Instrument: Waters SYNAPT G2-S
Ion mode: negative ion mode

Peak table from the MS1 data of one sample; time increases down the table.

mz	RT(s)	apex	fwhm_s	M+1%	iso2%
271.028	258	8.8e2	57	-	-
364.182	258	7.5e2	42	-	-
162.023	258	6.9e2	32	-	-
341.124	258	6.5e2	29	-	-
218.020	258	4.6e2	20	-	-
306.996	263	2.0e3	15	-	-
368.117	263	2.0e3	15	-	-
392.992	263	1.7e3	29	-	-
545.132	263	1.3e3	42	-	-
299.187	263	1.3e3	24	-	-
365.809	263	9.6e2	119	-	-
396.789	263	8.9e2	74	-	-
177.903	263	8.1e2	74	-	-
405.214	263	8.0e2	12	-	-
219.846	263	7.3e2	57	-	-
235.101	263	6.7e2	15	-	-
253.144	266	1.5e3	25	-	-
229.145	266	5.7e2	40	-	-
313.038	266	4.9e2	20	-	-
285.171	270	2.2e3	29	-	-
367.013	270	1.5e3	37	-	-
411.168	270	9.2e2	33	-	-
201.023	270	8.2e2	62	-	-
395.046	270	8.0e2	20	-	-
340.046	270	7.1e2	32	-	-
507.152	275	1.8e3	32	-	-
316.122	275	9.5e2	24	-	-
288.128	275	7.8e2	37	-	-
367.177	275	7.8e2	91	-	-
389.090	275	6.3e2	57	-	-
349.166	275	5.4e2	25	-	-
527.049	278	1.0e3	82	-	-
349.087	278	9.8e2	29	-	-
451.159	283	1.7e3	24	-	-
321.779	283	8.8e2	32	-	-
318.137	283	6.6e2	57	-	-
411.202	283	3.4e2	29	-	-
391.197	287	1.8e3	24	-	-
285.041	287	1.8e3	49	-	-
347.208	287	1.6e3	45	-	-
321.767	287	9.8e2	32	-	-
338.164	287	9.4e2	25	-	-
321.563	287	8.9e2	15	-	-
322.844	287	8.8e2	114	-	-
495.117	287	8.6e2	37	-	-
231.014	287	8.5e2	32	-	-
478.943	287	8.4e2	37	-	-
289.111	287	8.4e2	41	-	-
200.498	287	5.5e2	69	-	-
321.416	287	5.1e2	17	-	-
502.965	287	4.3e2	24	-	-
367.050	291	2.4e3	37	19	-
560.943	291	2.2e3	29	-	-
321.747	291	1.3e3	32	-	-
404.998	291	1.2e3	37	-	-
321.685	291	1.2e3	42	-	-
164.072	291	1.2e3	66	-	-
681.073	291	1.1e3	33	-	-
147.045	291	1.0e3	45	-	-
321.608	291	1.0e3	33	-	-
604.907	291	9.7e2	37	-	-
179.883	291	7.7e2	54	-	-
733.066	291	7.6e2	20	-	-
598.895	291	7.4e2	25	-	-
552.945	291	7.0e2	40	-	-
471.925	291	6.2e2	32	-	-
321.544	291	6.0e2	37	-	-
457.017	291	5.5e2	25	-	-
321.804	291	5.5e2	20	-	-
136.923	291	4.8e2	114	-	-
467.159	291	3.9e2	32	-	-
322.074	291	3.8e2	20	-	-
435.223	295	1.9e3	12	-	-
289.166	295	1.8e3	17	-	-
287.151	295	1.7e3	25	-	-
321.699	295	1.3e3	29	-	-
321.759	295	1.3e3	25	-	-
785.027	295	1.2e3	29	-	-
321.719	295	1.2e3	49	-	-
321.623	295	1.1e3	33	-	-
321.666	295	1.1e3	37	-	-
359.021	295	1.1e3	25	-	-
807.008	295	1.1e3	29	-	-
486.181	295	1.1e3	20	-	-
680.893	295	9.0e2	33	-	-
372.149	295	7.9e2	33	-	-
481.001	295	7.2e2	32	-	-
321.533	295	7.1e2	32	-	-
373.151	295	7.0e2	29	-	-
478.970	295	6.6e2	82	-	-
800.841	295	4.8e2	20	-	-
539.913	295	4.6e2	32	-	-
620.880	295	3.2e2	37	-	-
415.188	298	2.4e3	20	-	-
582.926	298	2.1e3	37	28	-
404.177	298	1.9e3	17	-	-
456.965	298	1.2e3	32	-	-
321.691	298	1.2e3	40	-	-
693.036	298	1.1e3	29	-	-
460.963	298	1.1e3	32	-	-
359.000	298	1.0e3	29	-	-
321.705	298	9.5e2	40	-	-
681.050	298	5.7e2	20	-	-
346.134	298	4.8e2	33	-	-
465.968	298	4.4e2	32	-	-
724.857	298	4.4e2	29	-	-
562.940	298	3.3e2	29	-	-
100.933	298	3.0e2	40	-	-
299.057	303	2.1e3	37	-	-
526.039	303	1.4e3	123	-	-
411.014	303	1.4e3	37	-	-
497.077	303	1.3e3	81	-	-
321.657	303	9.6e2	33	-	-
315.827	303	9.4e2	106	-	-
200.987	303	8.9e2	160	-	-
321.675	303	6.7e2	40	-	-
530.964	303	5.7e2	37	-	-
472.984	303	4.8e2	33	-	-
495.224	307	1.2e3	17	-	-
241.052	307	3.0e2	32	-	-
671.001	312	3.2e2	45	-	-
245.860	315	2.0e3	131	-	-
341.105	315	1.9e3	20	-	-
328.861	315	1.5e3	106	-	-
402.805	315	1.1e3	131	-	-
365.090	315	1.0e3	49	-	-
396.791	315	7.4e2	40	-	-
168.890	315	7.0e2	69	-	-
322.905	315	6.3e2	118	-	-
197.893	315	5.3e2	98	-	-
390.832	315	4.5e2	24	-	-
313.847	315	4.1e2	29	-	-
309.870	315	3.5e2	57	-	-
243.881	315	3.3e2	32	-	-
522.755	315	3.1e2	20	-	-
397.097	320	1.9e3	24	-	-
349.203	320	1.8e3	57	-	-
385.151	320	1.7e3	15	-	-
371.135	320	1.6e3	37	-	-
266.101	320	1.3e3	37	-	-
225.114	320	1.1e3	15	-	-
468.952	320	9.8e2	52	-	-
401.147	320	7.4e2	20	-	-
352.015	320	4.9e2	32	-	-
218.867	320	4.4e2	49	-	-
500.935	320	4.0e2	40	-	-
230.021	323	1.6e3	77	-	-
389.772	323	1.1e3	32	-	-
461.111	323	1.0e3	17	-	-
151.887	323	6.9e2	152	-	-
225.057	323	5.0e2	32	-	-
271.837	323	4.1e2	57	-	-
230.997	323	3.4e2	36	-	-
248.900	327	1.4e3	110	-	-
291.866	327	4.8e2	40	-	-
339.143	332	1.2e3	99	-	-
241.883	332	9.9e2	135	-	-
438.974	332	9.7e2	50	-	-
490.934	332	9.2e2	40	-	-
396.850	332	7.3e2	45	-	-
408.033	332	5.1e2	37	-	-
381.835	332	5.0e2	24	-	-
462.995	335	2.0e3	24	-	-
370.985	335	1.4e3	37	-	-
583.071	335	1.1e3	29	-	-
323.022	335	1.0e3	36	-	-
323.053	335	7.8e2	20	-	-
287.150	335	5.2e2	32	-	-
285.066	340	2.4e3	17	-	-
413.181	340	2.3e3	20	-	-
183.103	340	1.6e3	29	-	-
318.138	340	1.3e3	29	-	-
359.070	340	1.2e3	32	-	-
283.027	340	8.8e2	49	-	-
200.499	340	5.9e2	40	-	-
297.040	340	5.5e2	33	-	-
199.098	344	1.9e3	17	-	-
293.140	344	1.8e3	29	-	-
547.018	344	1.5e3	52	-	-
345.156	344	1.2e3	29	-	-
357.155	344	8.8e2	40	-	-
416.991	344	3.8e2	37	-	-
250.113	348	2.4e3	17	-	-
403.198	348	2.2e3	24	-	-
363.204	348	1.6e3	12	-	-
397.187	348	1.4e3	15	-	-
211.098	348	1.3e3	20	-	-
543.114	348	1.3e3	24	-	-
397.149	348	1.2e3	33	-	-
332.154	348	1.1e3	49	-	-
112.986	348	1.1e3	44	-	-
243.161	348	8.2e2	32	-	-
291.093	348	7.4e2	24	-	-
373.038	348	6.8e2	32	-	-
376.997	348	5.6e2	32	-	-
277.021	348	5.2e2	20	-	-
510.241	348	5.1e2	29	-	-
320.036	348	5.0e2	86	-	-
146.962	348	3.6e2	49	-	-
417.214	352	2.5e3	32	-	-
